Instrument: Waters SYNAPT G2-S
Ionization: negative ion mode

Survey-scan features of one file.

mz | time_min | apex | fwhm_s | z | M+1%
272.060 | 2.10 | 2.4e4 | 7 | - | -
293.123 | 2.10 | 9.0e3 | 6 | 1 | 11
119.050 | 2.10 | 7.9e3 | 15 | - | -
292.086 | 2.10 | 7.2e3 | 4 | 1 | 14
333.029 | 2.10 | 5.1e3 | 5 | - | -
248.096 | 2.10 | 4.8e3 | 3 | - | -
293.016 | 2.10 | 3.9e3 | 4 | - | -
327.108 | 2.10 | 3.2e3 | 3 | - | -
273.007 | 2.12 | 1.3e5 | 4 | 1 | 9
175.061 | 2.12 | 6.9e4 | 3 | - | -
158.082 | 2.12 | 6.2e4 | 4 | 1 | 6
275.022 | 2.12 | 4.1e4 | 4 | 1 | 11
247.009 | 2.12 | 3.6e4 | 4 | - | -
193.050 | 2.12 | 2.8e4 | 5 | 1 | 8
341.088 | 2.12 | 2.8e4 | 6 | 1 | 17
162.056 | 2.12 | 1.1e4 | 4 | - | -
491.033 | 2.12 | 4.5e3 | 3 | - | -
233.012 | 2.12 | 4.3e3 | 5 | - | -
324.969 | 2.12 | 4.3e3 | 3 | - | -
115.039 | 2.13 | 1.0e4 | 3 | - | -
151.040 | 2.13 | 6.6e3 | 4 | - | -
153.019 | 2.13 | 5.8e3 | 3 | - | -
189.113 | 2.13 | 3.9e3 | 6 | - | -
258.991 | 2.15 | 3.2e4 | 5 | 1 | 9
220.061 | 2.15 | 2.9e4 | 3 | 1 | 10
246.992 | 2.15 | 1.3e4 | 7 | - | -
319.139 | 2.15 | 1.0e4 | 4 | 1 | 13
179.034 | 2.15 | 7.3e3 | 5 | 1 | 13
455.069 | 2.15 | 6.9e3 | 4 | 1 | 19
100.003 | 2.15 | 5.4e3 | 4 | - | -
348.130 | 2.15 | 3.9e3 | 4 | - | -
433.114 | 2.15 | 3.9e3 | 5 | - | -
387.166 | 2.17 | 4.4e4 | 4 | 1 | 17
252.087 | 2.17 | 2.9e4 | 4 | 1 | 12
294.101 | 2.17 | 2.3e4 | 4 | - | -
281.114 | 2.17 | 1.3e4 | 4 | - | -
375.131 | 2.17 | 9.5e3 | 4 | - | -
689.187 | 2.17 | 6.9e3 | 4 | - | -
135.045 | 2.17 | 6.5e3 | 9 | 1 | 9
457.182 | 2.17 | 5.7e3 | 3 | - | -
415.161 | 2.17 | 3.8e3 | 4 | 1 | 18
241.119 | 2.17 | 3.6e3 | 5 | - | -
230.103 | 2.17 | 3.4e3 | 6 | - | -
255.088 | 2.17 | 3.2e3 | 3 | - | -
172.991 | 2.19 | 2.3e5 | 5 | 1 | 5
305.070 | 2.19 | 3.5e4 | 4 | 1 | 9
291.102 | 2.19 | 8.1e3 | 3 | - | -
633.187 | 2.19 | 4.6e3 | 5 | 1 | 27
158.082 | 2.20 | 1.6e4 | 5 | - | -
308.099 | 2.20 | 1.6e4 | 5 | - | -
204.981 | 2.20 | 8.9e3 | 6 | 1 | 6
239.997 | 2.20 | 5.1e3 | 8 | 1 | 13
261.088 | 2.20 | 3.9e3 | 5 | - | -
245.012 | 2.23 | 3.5e6 | 9 | 1 | 8
165.055 | 2.23 | 9.5e4 | 9 | 1 | 9
121.065 | 2.23 | 1.8e4 | 9 | 1 | 8
491.033 | 2.23 | 1.1e4 | 11 | 1 | 21
1034.152 | 2.23 | 4.4e3 | 7 | - | -
203.002 | 2.23 | 4.3e3 | 5 | - | -
215.002 | 2.25 | 4.5e4 | 5 | 1 | 8
324.969 | 2.25 | 1.2e4 | 11 | 1 | 12
508.059 | 2.25 | 4.5e3 | 11 | 1 | 23
364.140 | 2.27 | 4.9e3 | 3 | - | -
431.192 | 2.27 | 4.0e3 | 6 | - | -
399.166 | 2.27 | 3.6e3 | 11 | 1 | 27
645.186 | 2.27 | 3.3e3 | 4 | - | -
188.986 | 2.28 | 1.7e5 | 10 | 1 | 5
178.051 | 2.28 | 8.0e4 | 3 | 1 | 9
230.997 | 2.28 | 5.5e4 | 9 | 1 | 9
134.061 | 2.28 | 1.7e4 | 3 | - | -
269.114 | 2.28 | 7.4e3 | 7 | - | -
319.139 | 2.28 | 7.0e3 | 3 | - | -
286.003 | 2.28 | 3.3e3 | 9 | 1 | 15
429.083 | 2.30 | 1.0e5 | 4 | 1 | 18
675.103 | 2.30 | 4.0e4 | 4 | 1 | 29
253.051 | 2.30 | 2.5e4 | 4 | - | -
650.213 | 2.30 | 2.3e4 | 4 | 1 | 28
175.024 | 2.30 | 9.5e3 | 4 | - | -
113.024 | 2.30 | 4.2e3 | 5 | - | -
295.130 | 2.32 | 6.8e4 | 5 | 1 | 13
222.080 | 2.32 | 4.9e3 | 4 | - | -
459.093 | 2.34 | 1.2e4 | 3 | - | -
332.081 | 2.34 | 1.0e4 | 3 | 1 | 15
401.182 | 2.34 | 1.0e4 | 4 | 1 | 16
705.115 | 2.34 | 3.5e3 | 3 | - | -
287.023 | 2.34 | 3.4e3 | 4 | - | -
741.139 | 2.35 | 5.5e4 | 3 | - | -
387.166 | 2.35 | 7.8e3 | 3 | - | -
348.087 | 2.37 | 3.4e4 | 3 | 1 | 12
708.129 | 2.37 | 7.4e3 | 5 | - | -
222.026 | 2.39 | 2.6e4 | 4 | - | -
371.134 | 2.39 | 1.4e4 | 4 | - | -
261.007 | 2.39 | 9.1e3 | 16 | - | -
404.193 | 2.42 | 1.5e5 | 5 | 1 | 16
650.213 | 2.42 | 4.9e4 | 4 | 1 | 27
129.055 | 2.42 | 4.9e3 | 6 | 1 | 11
403.197 | 2.42 | 3.8e3 | 5 | - | -
275.023 | 2.43 | 4.6e3 | 8 | 1 | 12
180.066 | 2.43 | 3.7e3 | 3 | - | -
693.114 | 2.45 | 3.6e3 | 10 | 1 | 37
186.113 | 2.48 | 5.9e3 | 4 | - | -
302.034 | 2.48 | 4.5e3 | 11 | 1 | 13
299.078 | 2.50 | 7.6e3 | 3 | 1 | 11
447.094 | 2.50 | 4.1e3 | 6 | - | -
431.099 | 2.52 | 4.2e4 | 4 | 1 | 20
172.098 | 2.52 | 1.6e4 | 3 | 1 | 10
146.061 | 2.52 | 1.1e4 | 5 | - | -
677.119 | 2.52 | 9.1e3 | 4 | 1 | 38
130.087 | 2.52 | 8.0e3 | 3 | - | -
435.142 | 2.52 | 7.7e3 | 4 | - | -
121.029 | 2.52 | 5.8e3 | 3 | - | -
644.109 | 2.52 | 4.8e3 | 4 | 1 | 31
274.004 | 2.52 | 3.4e3 | 11 | 1 | 22
255.066 | 2.52 | 3.4e3 | 4 | - | -
175.024 | 2.52 | 3.3e3 | 5 | - | -
217.108 | 2.52 | 3.3e3 | 6 | 1 | 14
131.071 | 2.52 | 3.2e3 | 3 | - | -
192.066 | 2.54 | 4.1e4 | 3 | - | -
273.007 | 2.54 | 1.3e4 | 9 | - | -
215.002 | 2.54 | 1.2e4 | 8 | 1 | 10
225.114 | 2.54 | 8.2e3 | 4 | - | -
201.113 | 2.54 | 3.9e3 | 4 | - | -
193.050 | 2.54 | 3.3e3 | 11 | 1 | 12
242.997 | 2.55 | 1.8e4 | 28 | - | -
307.140 | 2.55 | 1.8e4 | 5 | - | -
416.193 | 2.55 | 7.4e3 | 5 | - | -
319.140 | 2.55 | 4.6e3 | 6 | - | -
401.182 | 2.55 | 4.5e3 | 6 | 1 | 22
172.991 | 2.57 | 4.0e4 | 10 | 1 | 7
258.992 | 2.57 | 7.4e3 | 10 | 1 | 10
293.064 | 2.57 | 6.9e3 | 5 | 1 | 11
418.209 | 2.62 | 3.8e4 | 3 | - | -
429.083 | 2.63 | 1.3e4 | 4 | - | -
216.981 | 2.63 | 4.2e3 | 16 | 1 | 10
163.040 | 2.65 | 1.8e4 | 4 | 1 | 10
119.050 | 2.65 | 1.3e4 | 4 | 1 | 11
172.098 | 2.67 | 4.1e4 | 3 | 1 | 8
130.087 | 2.67 | 2.5e4 | 3 | - | -
159.066 | 2.67 | 7.3e3 | 3 | - | -
295.130 | 2.67 | 6.3e3 | 3 | - | -
214.109 | 2.68 | 9.5e3 | 5 | 1 | 9
245.078 | 2.68 | 7.4e3 | 11 | - | -
416.193 | 2.68 | 3.4e3 | 8 | 1 | 20
513.015 | 2.70 | 2.1e4 | 43 | 1 | 20
189.077 | 2.70 | 8.6e3 | 4 | - | -
283.082 | 2.74 | 1.0e4 | 3 | - | -
360.149 | 2.74 | 3.5e3 | 5 | - | -
182.082 | 2.75 | 1.3e5 | 4 | 1 | 8
138.092 | 2.75 | 6.9e3 | 4 | - | -
173.081 | 2.75 | 4.4e3 | 5 | - | -
528.986 | 2.78 | 4.3e3 | 42 | - | -
231.078 | 2.80 | 4.8e4 | 5 | - | -
194.046 | 2.80 | 4.0e4 | 5 | - | -
347.136 | 2.80 | 9.0e3 | 5 | 1 | 15
376.144 | 2.80 | 6.1e3 | 6 | 1 | 15
480.005 | 2.82 | 7.3e3 | 12 | 1 | 19
431.100 | 2.83 | 5.4e4 | 4 | 1 | 20
170.082 | 2.83 | 5.6e3 | 4 | - | -
374.137 | 2.83 | 5.6e3 | 4 | 1 | 21
677.120 | 2.83 | 4.9e3 | 4 | - | -
635.200 | 2.83 | 3.7e3 | 4 | - | -
380.063 | 2.83 | 3.2e3 | 18 | 1 | 24
212.002 | 2.85 | 1.6e5 | 13 | - | -
213.999 | 2.85 | 5.6e3 | 14 | - | -
375.167 | 2.85 | 4.0e3 | 4 | - | -
345.156 | 2.87 | 3.6e3 | 4 | 1 | 20
401.183 | 2.88 | 6.0e3 | 6 | 1 | 23
242.140 | 2.90 | 4.0e4 | 4 | 1 | 12
172.098 | 2.90 | 3.1e4 | 3 | - | -
266.995 | 2.90 | 1.2e4 | 50 | 1 | 11
213.005 | 2.90 | 1.1e4 | 13 | 1 | 10
303.182 | 2.90 | 1.1e4 | 4 | - | -
171.103 | 2.90 | 6.1e3 | 7 | - | -
403.198 | 2.90 | 3.9e3 | 12 | 1 | 29
184.098 | 2.92 | 6.7e5 | 5 | 1 | 7
140.108 | 2.92 | 1.1e4 | 5 | - | -
430.209 | 2.92 | 1.0e4 | 4 | 1 | 19
445.079 | 2.94 | 7.0e4 | 5 | 1 | 20
269.046 | 2.94 | 2.7e4 | 5 | 1 | 16
616.205 | 2.94 | 1.2e4 | 4 | - | -
691.100 | 2.94 | 5.4e3 | 6 | 1 | 28
175.025 | 2.94 | 5.4e3 | 5 | 1 | 7
431.099 | 2.94 | 5.1e3 | 5 | 1 | 18
658.089 | 2.94 | 4.5e3 | 5 | 1 | 35
194.082 | 2.94 | 4.2e3 | 5 | - | -
477.105 | 2.94 | 3.4e3 | 5 | 1 | 21
253.051 | 2.96 | 4.9e4 | 4 | 1 | 14
747.125 | 2.96 | 8.9e3 | 4 | - | -
147.045 | 2.96 | 8.6e3 | 4 | - | -
228.124 | 2.98 | 6.6e3 | 3 | - | -
361.151 | 2.98 | 6.2e3 | 5 | 1 | 16
475.089 | 2.98 | 4.2e3 | 5 | 1 | 22
240.125 | 2.98 | 3.9e3 | 5 | 1 | 12
217.108 | 3.00 | 5.1e4 | 4 | 1 | 9
345.156 | 3.00 | 7.1e3 | 4 | 1 | 16
595.169 | 3.05 | 8.7e4 | 4 | 1 | 23
841.189 | 3.05 | 1.3e4 | 4 | 1 | 41
808.179 | 3.05 | 4.4e3 | 3 | 1 | 41
349.151 | 3.07 | 9.3e4 | 4 | 1 | 13
433.115 | 3.07 | 1.4e4 | 4 | 1 | 21
